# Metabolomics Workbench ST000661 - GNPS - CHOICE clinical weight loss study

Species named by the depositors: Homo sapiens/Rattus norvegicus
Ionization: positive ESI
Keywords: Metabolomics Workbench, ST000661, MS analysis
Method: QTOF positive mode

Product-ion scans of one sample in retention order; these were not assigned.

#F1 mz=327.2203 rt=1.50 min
{"MZ": [98.986, 152.137, 267.125, 267.163, 268.167, 270.217, 285.174, 286.172, 309.191, 309.277], "intensity": [568, 269, 267, 9999, 2285, 268, 1333, 276, 574, 909]}

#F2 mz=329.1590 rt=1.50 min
{"MZ": [111.003, 129.019, 139.003, 157.012, 171.081, 185.083, 187.114, 213.124, 269.185, 310.983], "intensity": [2336, 8412, 3361, 2566, 3569, 3017, 9999, 3449, 3359, 2406]}

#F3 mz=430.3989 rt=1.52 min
{"MZ": [59.066, 166.088, 195.036, 236.207, 267.160, 269.162, 329.187, 370.243, 395.315, 430.400], "intensity": [7417, 1500, 4617, 1967, 1467, 1527, 1688, 1790, 1850, 9999]}

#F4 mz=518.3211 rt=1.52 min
{"MZ": [57.074, 104.106, 146.982, 313.274, 328.965, 335.260, 459.247, 459.275, 483.089, 518.318], "intensity": [177, 147, 997, 1483, 191, 132, 3147, 270, 132, 9999]}

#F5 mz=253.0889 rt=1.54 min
{"MZ": [59.064, 88.938, 114.952, 116.968, 134.979, 152.990, 195.036, 253.088], "intensity": [4196, 276, 323, 8227, 412, 229, 9999, 1020]}

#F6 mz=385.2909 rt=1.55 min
{"MZ": [59.062, 71.086, 217.018, 232.988, 343.232, 385.292], "intensity": [162, 59, 207, 322, 521, 9999]}

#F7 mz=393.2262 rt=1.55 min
{"MZ": [113.131, 115.078, 149.024, 167.035, 195.040, 251.179, 251.192, 279.163, 302.179, 376.263], "intensity": [607, 1112, 9999, 871, 1158, 493, 575, 1213, 721, 5058]}

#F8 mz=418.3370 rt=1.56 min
{"MZ": [132.101, 133.064, 133.104, 161.098, 207.032, 317.181, 335.172, 383.155, 383.280, 418.334], "intensity": [968, 272, 340, 2069, 424, 9999, 324, 1715, 462, 3359]}

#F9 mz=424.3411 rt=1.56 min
{"MZ": [57.072, 85.028, 195.039, 230.247, 282.138, 365.263, 383.139, 383.204, 407.339, 424.341], "intensity": [509, 1265, 1255, 5756, 944, 1181, 660, 440, 7011, 9999]}

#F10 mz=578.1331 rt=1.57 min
{"MZ": [135.061, 197.078, 387.001, 388.980, 449.013, 450.996, 465.047, 527.062, 543.095, 578.134], "intensity": [1139, 3117, 3662, 4028, 1428, 2315, 9999, 2978, 5620, 5190]}

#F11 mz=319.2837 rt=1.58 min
{"MZ": [57.087, 71.087, 89.062, 133.085, 151.095, 157.126, 159.087, 263.166, 301.202, 319.281], "intensity": [867, 726, 1083, 331, 2646, 720, 1086, 466, 1494, 9999]}

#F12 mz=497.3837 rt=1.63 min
{"MZ": [86.098, 104.109, 105.111, 125.000, 184.074, 185.077, 258.111, 314.278, 479.332, 495.769], "intensity": [494, 2359, 644, 817, 9999, 3175, 233, 656, 4279, 485]}

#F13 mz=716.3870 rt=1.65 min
{"MZ": [184.073, 504.372, 522.354, 522.723, 522.994, 524.873, 533.347, 534.281, 656.410, 716.379], "intensity": [3381, 427, 9999, 326, 326, 327, 439, 439, 487, 509]}

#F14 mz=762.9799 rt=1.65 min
{"MZ": [104.109, 104.126, 478.331, 496.341, 515.318, 534.281, 760.531, 762.982], "intensity": [501, 84, 218, 190, 1149, 230, 78, 9999]}

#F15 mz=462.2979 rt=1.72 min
{"MZ": [121.102, 290.283, 308.296, 388.268, 419.266, 427.127, 427.301, 444.286, 444.307, 462.297], "intensity": [161, 1427, 1526, 555, 171, 302, 518, 1583, 220, 9999]}

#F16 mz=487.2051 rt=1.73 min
{"MZ": [146.872, 148.889, 232.983, 233.007, 250.993, 291.164, 324.913, 427.011, 445.021, 487.206], "intensity": [377, 913, 4575, 289, 386, 646, 1081, 1900, 266, 9999]}

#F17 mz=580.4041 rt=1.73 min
{"MZ": [184.073, 504.343, 522.354], "intensity": [3977, 476, 9999]}

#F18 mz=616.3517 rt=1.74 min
{"MZ": [227.089, 390.275, 411.312, 433.290, 475.340, 498.150, 513.191, 557.165, 557.286, 616.357], "intensity": [237, 381, 144, 1986, 369, 544, 207, 1912, 2270, 9999]}

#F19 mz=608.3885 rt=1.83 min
{"MZ": [184.073, 414.294, 423.306, 433.202, 456.238, 467.336, 492.270, 548.292, 550.347, 608.389], "intensity": [2231, 378, 160, 169, 231, 211, 195, 229, 281, 9999]}

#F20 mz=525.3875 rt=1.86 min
{"MZ": [59.063, 59.081, 104.106, 184.074, 331.182, 339.305, 343.201, 445.260, 464.227, 507.349], "intensity": [2154, 1724, 2262, 9999, 1360, 1377, 1731, 1578, 1409, 1894]}

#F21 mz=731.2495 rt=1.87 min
{"MZ": [146.873, 232.983, 324.907, 343.198, 427.011, 445.024, 537.221, 731.254], "intensity": [183, 628, 1047, 534, 7187, 368, 3186, 9999]}

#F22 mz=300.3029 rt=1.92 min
{"MZ": [252.268, 264.269, 282.280], "intensity": [1048, 760, 9999]}

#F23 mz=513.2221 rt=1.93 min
{"MZ": [146.872, 148.889, 190.933, 232.982, 250.994, 319.194, 337.206, 457.151, 511.603, 513.222], "intensity": [126, 345, 111, 2284, 270, 1601, 180, 113, 136, 9999]}

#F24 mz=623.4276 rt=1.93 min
{"MZ": [104.108, 184.073, 185.078, 319.193, 343.194, 507.250, 563.275, 563.308, 621.445], "intensity": [281, 3527, 704, 454, 9999, 566, 513, 391, 565]}

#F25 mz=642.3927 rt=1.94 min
{"MZ": [232.985, 250.989, 362.236, 367.288, 459.310, 501.335, 539.200, 583.299, 598.314, 624.289], "intensity": [3097, 501, 741, 606, 7573, 1061, 551, 9999, 1208, 642]}

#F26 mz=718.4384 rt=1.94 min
{"MZ": [184.076, 496.751, 524.361, 548.305, 658.361, 659.348, 660.427, 688.423, 700.416, 718.433], "intensity": [750, 1053, 768, 1169, 330, 1071, 666, 636, 437, 9999]}

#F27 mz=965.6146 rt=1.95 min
{"MZ": [104.106, 476.268, 510.357, 519.332, 532.347, 534.352, 862.532, 905.549, 905.638, 906.519], "intensity": [6329, 1934, 2002, 2020, 5112, 4096, 5204, 2666, 9999, 4000]}

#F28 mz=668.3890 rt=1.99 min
{"MZ": [184.071, 341.303, 474.291, 485.322, 609.317, 633.396, 651.284, 651.310, 666.324, 668.386], "intensity": [487, 528, 199, 2197, 3364, 727, 233, 262, 177, 9999]}

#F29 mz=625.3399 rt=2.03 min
{"MZ": [217.017, 431.313, 440.347, 623.365, 625.340], "intensity": [4077, 9999, 434, 294, 7607]}

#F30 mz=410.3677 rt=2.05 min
{"MZ": [71.088, 149.024, 151.076, 165.091, 166.095, 177.091, 178.095, 369.210, 374.313, 392.323], "intensity": [1683, 1674, 2393, 3029, 1633, 2004, 1827, 9999, 1552, 2016]}

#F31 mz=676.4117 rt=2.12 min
{"MZ": [184.073, 433.292, 491.373, 493.350, 557.162, 557.284, 616.175, 616.360, 617.342, 676.415], "intensity": [380, 457, 190, 934, 253, 460, 5268, 232, 1361, 9999]}

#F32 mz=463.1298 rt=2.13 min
{"MZ": [149.045, 207.032, 223.063, 266.999, 281.052, 297.083, 299.062, 355.067, 371.099, 463.132], "intensity": [920, 3855, 5400, 2014, 9999, 3591, 977, 3645, 1997, 751]}

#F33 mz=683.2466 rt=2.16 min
{"MZ": [116.969, 195.036, 427.016, 627.180, 683.245], "intensity": [1079, 9999, 376, 415, 6376]}

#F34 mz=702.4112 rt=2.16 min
{"MZ": [104.108, 184.074, 508.375, 510.970, 519.331, 573.001, 589.040, 643.354, 651.043, 667.071], "intensity": [405, 834, 9999, 422, 426, 466, 434, 1471, 477, 382]}

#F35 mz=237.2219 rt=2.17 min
{"MZ": [88.938, 98.976, 114.952, 116.968, 134.980, 149.065, 167.072, 195.037, 219.211, 237.221], "intensity": [553, 338, 665, 9999, 1213, 289, 338, 7314, 947, 1410]}

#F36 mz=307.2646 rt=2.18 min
{"MZ": [67.057, 81.072, 95.087, 109.104, 135.119, 159.123, 217.199, 243.209, 261.220, 307.263], "intensity": [1028, 1556, 2301, 1167, 1467, 835, 1562, 1220, 2632, 9999]}

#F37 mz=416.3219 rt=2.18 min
{"MZ": [56.058, 102.054, 104.054, 133.030, 150.058, 295.198, 296.199, 328.230, 368.313, 416.323], "intensity": [1211, 1089, 2671, 2487, 9999, 1389, 4603, 2929, 2512, 9974]}

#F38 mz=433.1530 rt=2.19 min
{"MZ": [147.118, 147.135, 215.139, 223.053, 244.997, 271.202, 321.027, 335.175, 377.096, 433.153], "intensity": [372, 207, 188, 351, 1040, 387, 978, 352, 1059, 9999]}

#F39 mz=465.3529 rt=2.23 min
{"MZ": [173.023, 292.301, 293.304, 311.313, 345.210, 391.284, 447.305, 447.341, 447.368, 463.843], "intensity": [388, 2011, 9999, 6041, 3293, 1942, 6365, 643, 554, 1198]}

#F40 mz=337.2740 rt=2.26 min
{"MZ": [277.026, 279.094, 295.195, 296.198, 314.207, 337.274], "intensity": [340, 293, 1216, 9999, 837, 1778]}

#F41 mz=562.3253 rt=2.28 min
{"MZ": [306.010, 388.980, 441.205, 449.017, 450.997, 467.030, 502.258, 503.253, 527.062, 562.327], "intensity": [416, 1699, 2423, 949, 3086, 1395, 3139, 2245, 2505, 9999]}

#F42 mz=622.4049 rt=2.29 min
{"MZ": [104.109, 184.073, 447.216, 459.216, 481.344, 503.246, 506.290, 562.314, 563.307, 622.399], "intensity": [492, 2705, 495, 1057, 593, 498, 801, 1210, 810, 9999]}

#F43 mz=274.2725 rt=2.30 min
{"MZ": [59.077, 153.149, 229.211, 233.010, 257.178, 257.245, 274.273], "intensity": [906, 364, 1338, 899, 2362, 1417, 9999]}

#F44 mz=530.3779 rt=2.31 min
{"MZ": [104.108, 232.983, 250.996, 341.305, 427.282, 471.301, 489.223, 507.232, 512.388, 530.376], "intensity": [395, 2729, 253, 456, 292, 4558, 8061, 529, 272, 9999]}

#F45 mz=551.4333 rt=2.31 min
{"MZ": [184.072, 295.194, 341.304, 487.274, 490.234, 491.218, 491.241, 491.267, 507.369, 551.432], "intensity": [1599, 9999, 651, 4174, 1532, 1412, 1218, 976, 1190, 4489]}

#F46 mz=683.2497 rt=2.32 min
{"MZ": [232.982, 324.908, 427.010, 445.026, 554.831, 683.252], "intensity": [507, 1119, 9906, 1124, 768, 9999]}

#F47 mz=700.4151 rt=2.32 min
{"MZ": [448.951, 510.971, 517.347, 605.041, 640.336, 641.342, 657.313, 665.470, 682.366, 700.421], "intensity": [237, 369, 1164, 169, 131, 2236, 132, 310, 180, 9999]}

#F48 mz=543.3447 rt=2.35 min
{"MZ": [104.108, 162.944, 323.225, 341.301, 447.218, 459.220, 506.289, 506.357, 513.807, 543.345], "intensity": [1017, 195, 196, 292, 242, 580, 267, 1229, 419, 9999]}

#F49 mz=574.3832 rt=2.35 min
{"MZ": [104.105, 184.073, 450.999, 539.063, 556.375, 572.564, 574.381], "intensity": [304, 1424, 317, 346, 2463, 179, 9999]}

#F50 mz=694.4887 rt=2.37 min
{"MZ": [184.070, 293.212, 367.252, 579.529, 579.557, 659.456, 676.443, 676.477, 677.442, 694.488], "intensity": [3633, 4420, 3996, 3761, 1411, 9386, 1270, 762, 1017, 9999]}

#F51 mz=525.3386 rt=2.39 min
{"MZ": [86.099, 104.108, 105.111, 125.000, 184.073, 185.076, 258.110, 342.308, 507.364, 523.714], "intensity": [478, 2420, 656, 755, 9999, 3101, 297, 604, 4667, 550]}

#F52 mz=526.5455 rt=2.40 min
{"MZ": [86.099, 104.108, 105.111, 125.000, 184.073, 185.076, 186.078, 343.311, 508.366, 524.711], "intensity": [510, 2614, 1039, 714, 9999, 4541, 3160, 479, 5696, 742]}

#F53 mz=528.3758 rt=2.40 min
{"MZ": [104.111, 125.002, 184.072, 184.101, 185.075, 186.079, 187.080, 510.372, 526.380, 528.383], "intensity": [839, 258, 1199, 240, 878, 1205, 405, 1215, 529, 9999]}

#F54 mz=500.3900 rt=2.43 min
{"MZ": [153.128, 176.091, 205.196, 227.205, 241.215, 255.236, 289.295, 307.299, 325.311, 500.395], "intensity": [724, 1520, 663, 624, 700, 740, 601, 769, 9999, 5888]}

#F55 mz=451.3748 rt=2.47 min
{"MZ": [59.065, 151.075, 165.091, 177.090, 251.167, 265.178, 279.196, 335.255, 391.320, 451.374], "intensity": [1359, 1438, 2272, 1315, 1318, 1567, 1847, 1357, 2983, 9999]}

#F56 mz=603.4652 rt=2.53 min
{"MZ": [320.196, 321.210, 339.223, 560.302, 603.465], "intensity": [445, 9999, 561, 261, 6572]}

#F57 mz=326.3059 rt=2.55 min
{"MZ": [62.064, 69.071, 95.088, 121.102, 225.084, 265.248, 308.290, 309.278, 309.306, 326.304], "intensity": [1319, 183, 143, 312, 126, 137, 687, 1174, 332, 9999]}

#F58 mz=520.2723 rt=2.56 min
{"MZ": [136.930, 192.961, 321.203, 323.233, 403.190, 459.216, 477.245, 479.202, 503.238, 520.272], "intensity": [528, 554, 893, 478, 534, 6118, 1162, 1944, 447, 9999]}

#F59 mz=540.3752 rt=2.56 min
{"MZ": [59.065, 133.087, 372.227, 479.194, 480.205, 482.320, 505.151, 505.393, 523.418, 540.375], "intensity": [962, 321, 671, 1827, 1828, 2356, 938, 626, 1590, 9999]}

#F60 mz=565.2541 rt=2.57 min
{"MZ": [195.037, 232.983, 234.090, 329.010, 356.071, 371.054, 371.222, 371.253, 530.182, 565.254], "intensity": [838, 446, 239, 420, 655, 2927, 3315, 363, 828, 9999]}

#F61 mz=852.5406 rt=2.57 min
{"MZ": [371.225, 459.214, 520.269, 659.289, 660.289, 669.481, 791.488, 822.415, 834.477, 852.536], "intensity": [702, 2712, 3628, 622, 636, 777, 3523, 497, 1067, 9999]}

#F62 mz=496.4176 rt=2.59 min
{"MZ": [184.073, 311.257, 355.314, 425.336, 443.349, 461.366, 478.391, 479.393, 494.775, 496.424], "intensity": [4393, 1081, 1155, 2528, 9999, 6392, 9048, 3642, 681, 8871]}

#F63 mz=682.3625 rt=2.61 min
{"MZ": [337.025, 393.090, 469.117, 525.179, 581.240, 637.305, 641.325, 659.287, 680.183, 682.364], "intensity": [81, 95, 67, 365, 1380, 2315, 69, 160, 95, 9999]}

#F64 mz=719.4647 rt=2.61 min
{"MZ": [184.076, 581.241, 613.366, 631.381, 657.787, 659.287, 661.293, 689.291, 701.463, 719.467], "intensity": [377, 615, 345, 1539, 268, 7987, 477, 548, 1141, 9999]}

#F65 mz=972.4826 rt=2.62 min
{"MZ": [525.179, 581.242, 637.305, 654.331, 972.483], "intensity": [285, 1769, 9999, 2732, 1583]}

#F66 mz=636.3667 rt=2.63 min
{"MZ": [184.074, 337.027, 393.083, 469.116, 525.183, 565.213, 581.242, 618.010, 621.270, 636.372], "intensity": [1777, 939, 1181, 1119, 2802, 2863, 9999, 550, 4480, 3623]}

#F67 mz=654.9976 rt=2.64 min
{"MZ": [337.024, 393.085, 469.117, 525.179, 526.182, 581.242, 582.246, 637.304, 638.308], "intensity": [418, 433, 220, 1269, 555, 4616, 2534, 9999, 8217]}

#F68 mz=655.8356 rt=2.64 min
{"MZ": [337.025, 393.086, 394.091, 525.179, 526.181, 581.241, 582.245, 637.303, 638.308, 639.311], "intensity": [431, 306, 254, 482, 1256, 1050, 5239, 477, 9999, 817]}

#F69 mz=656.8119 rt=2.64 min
{"MZ": [525.177, 526.182, 527.183, 581.242, 582.247, 583.247, 637.304, 638.306, 639.311, 656.811], "intensity": [241, 406, 803, 1144, 955, 4365, 2510, 430, 9999, 362]}

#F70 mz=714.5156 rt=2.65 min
{"MZ": [227.126, 415.229, 505.350, 515.373, 583.244, 638.311, 639.306, 639.325, 679.472, 714.511], "intensity": [539, 607, 519, 555, 429, 1515, 1330, 484, 439, 9999]}

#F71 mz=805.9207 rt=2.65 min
{"MZ": [321.209, 337.028, 525.191, 581.237, 635.352, 637.303, 656.286, 769.379, 797.404, 805.922], "intensity": [425, 399, 453, 3881, 399, 9999, 3083, 549, 8119, 7861]}

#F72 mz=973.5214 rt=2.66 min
{"MZ": [525.178, 581.242, 582.246, 583.246, 637.305, 638.308, 639.311, 654.332, 655.335, 656.338], "intensity": [316, 1869, 1415, 435, 9999, 8857, 2773, 2280, 1957, 604]}

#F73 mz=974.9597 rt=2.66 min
{"MZ": [525.176, 581.242, 637.304, 638.307, 639.311, 640.313, 654.330, 655.335, 659.286, 974.947], "intensity": [394, 2036, 9999, 1507, 1243, 525, 1267, 378, 7812, 7275]}

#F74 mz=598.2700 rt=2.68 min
{"MZ": [393.083, 469.115, 525.179, 581.242, 598.267], "intensity": [240, 720, 4211, 9999, 1588]}

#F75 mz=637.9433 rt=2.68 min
{"MZ": [239.047, 337.024, 393.087, 469.117, 525.180, 526.179, 581.241, 582.245], "intensity": [219, 1927, 1470, 1011, 3719, 314, 9999, 1434]}

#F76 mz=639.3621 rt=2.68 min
{"MZ": [337.024, 338.028, 339.029, 394.090, 395.093, 471.124, 526.184, 527.186, 582.245, 583.249], "intensity": [532, 558, 384, 625, 526, 499, 1345, 2791, 2659, 9999]}

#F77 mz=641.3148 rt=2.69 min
{"MZ": [337.027, 393.088, 469.116, 525.176, 528.187, 529.188, 581.240, 584.248, 585.254, 641.317], "intensity": [396, 372, 493, 1986, 1026, 845, 6381, 2261, 4606, 9999]}

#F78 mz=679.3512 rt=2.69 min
{"MZ": [337.028, 393.086, 394.097, 525.178, 526.183, 581.245, 582.245, 637.304, 638.306, 679.360], "intensity": [278, 366, 244, 1008, 505, 1863, 3925, 2800, 9999, 699]}

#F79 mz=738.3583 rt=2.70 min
{"MZ": [102.093, 393.087, 525.179, 581.242, 637.305], "intensity": [1225, 285, 829, 3750, 9999]}

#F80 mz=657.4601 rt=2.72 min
{"MZ": [527.186, 528.189, 581.242, 582.246, 583.251, 584.251, 637.305, 638.309, 639.309, 640.315], "intensity": [449, 633, 556, 485, 1080, 3320, 1305, 1420, 358, 9999]}

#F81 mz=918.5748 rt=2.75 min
{"MZ": [282.279, 525.178, 581.244, 637.305, 918.577], "intensity": [335, 444, 2693, 9472, 9999]}

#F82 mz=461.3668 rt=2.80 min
{"MZ": [177.093, 263.267, 267.200, 397.351, 401.353, 425.338, 425.352, 426.333, 443.352, 461.365], "intensity": [1763, 1075, 866, 792, 796, 1092, 820, 1367, 9999, 8168]}

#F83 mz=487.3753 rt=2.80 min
{"MZ": [137.097, 232.979, 293.203, 293.293, 293.317, 315.257, 427.015, 427.038, 427.354, 487.380], "intensity": [754, 983, 735, 9999, 1102, 762, 4814, 1994, 1774, 8695]}

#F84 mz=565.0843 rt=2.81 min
{"MZ": [116.968, 195.036, 268.951, 311.000, 329.007, 353.042, 371.054, 565.085], "intensity": [304, 2795, 337, 696, 1255, 285, 9999, 704]}

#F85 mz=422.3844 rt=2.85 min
{"MZ": [89.062, 133.085, 151.096, 195.034, 213.220, 319.284, 321.207, 404.352, 405.357, 422.386], "intensity": [1898, 580, 2364, 781, 653, 9999, 2632, 562, 4548, 2724]}

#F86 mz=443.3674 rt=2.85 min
{"MZ": [139.078, 149.093, 163.110, 165.092, 184.076, 191.106, 205.121, 415.362, 425.326, 425.347], "intensity": [782, 1649, 1302, 9999, 922, 939, 2363, 1813, 701, 2036]}

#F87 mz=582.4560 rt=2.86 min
{"MZ": [217.018, 283.265, 339.289, 388.318, 504.347, 522.262, 522.354, 524.387, 564.423, 582.453], "intensity": [1259, 9999, 3150, 3790, 1440, 1465, 4887, 6363, 4062, 7626]}

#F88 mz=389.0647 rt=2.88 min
{"MZ": [116.969, 134.979, 152.990, 195.036, 371.054, 389.064], "intensity": [3208, 478, 225, 9999, 1589, 458]}

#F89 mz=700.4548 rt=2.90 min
{"MZ": [184.074, 507.358, 509.380, 640.301, 640.390, 659.288, 682.398, 682.481, 698.240, 700.454], "intensity": [1618, 136, 117, 197, 292, 2141, 136, 136, 137, 9999]}

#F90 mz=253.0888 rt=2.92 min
{"MZ": [59.064, 88.938, 114.953, 116.969, 134.980, 152.992, 195.036, 253.088], "intensity": [4111, 323, 353, 7431, 665, 291, 9999, 583]}

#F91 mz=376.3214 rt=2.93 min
{"MZ": [123.118, 182.188, 267.258, 335.226, 341.302, 359.286, 359.309], "intensity": [1184, 480, 2907, 9999, 3942, 2023, 2023]}

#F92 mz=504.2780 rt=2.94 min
{"MZ": [118.920, 195.037, 443.225, 444.366, 504.276], "intensity": [544, 2239, 9999, 350, 6186]}

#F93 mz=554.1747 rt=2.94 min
{"MZ": [207.033, 223.064, 266.999, 281.051, 297.083, 355.070, 371.101, 519.138, 537.150, 554.175], "intensity": [1350, 3008, 2795, 2885, 773, 8510, 9999, 465, 803, 1835]}

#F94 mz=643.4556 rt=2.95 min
{"MZ": [293.212, 365.271, 377.161, 438.332, 438.359, 449.278, 538.328, 608.437, 625.433, 643.451], "intensity": [524, 489, 497, 134, 402, 271, 445, 1104, 799, 9999]}

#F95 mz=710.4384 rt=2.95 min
{"MZ": [59.063, 195.035, 527.321, 527.372, 593.371, 651.356, 651.375, 651.404], "intensity": [452, 1369, 900, 8454, 954, 9999, 1500, 1000]}

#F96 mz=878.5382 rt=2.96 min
{"MZ": [184.073, 594.384, 646.408, 660.422, 660.452, 718.429, 842.527, 860.553, 860.607, 878.536], "intensity": [1521, 325, 1133, 433, 168, 196, 215, 207, 158, 9999]}

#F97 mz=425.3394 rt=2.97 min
{"MZ": [116.969, 121.102, 195.035, 231.061, 305.238, 407.375, 425.341], "intensity": [637, 648, 959, 596, 1028, 396, 9999]}

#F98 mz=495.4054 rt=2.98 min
{"MZ": [111.117, 195.039, 284.269, 477.346, 477.381, 478.385], "intensity": [2084, 8281, 9999, 6480, 4319, 8651]}

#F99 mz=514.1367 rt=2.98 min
{"MZ": [135.063, 197.077, 324.984, 329.013, 341.015, 403.036, 479.068, 479.095, 479.121, 497.100], "intensity": [3200, 3794, 894, 2185, 1776, 9999, 931, 3613, 2593, 5009]}

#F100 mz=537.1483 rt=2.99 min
{"MZ": [73.050, 207.032, 223.064, 266.997, 281.051, 297.081, 355.069, 371.101, 519.141, 519.155], "intensity": [472, 479, 2182, 2883, 3071, 680, 8378, 9999, 773, 810]}
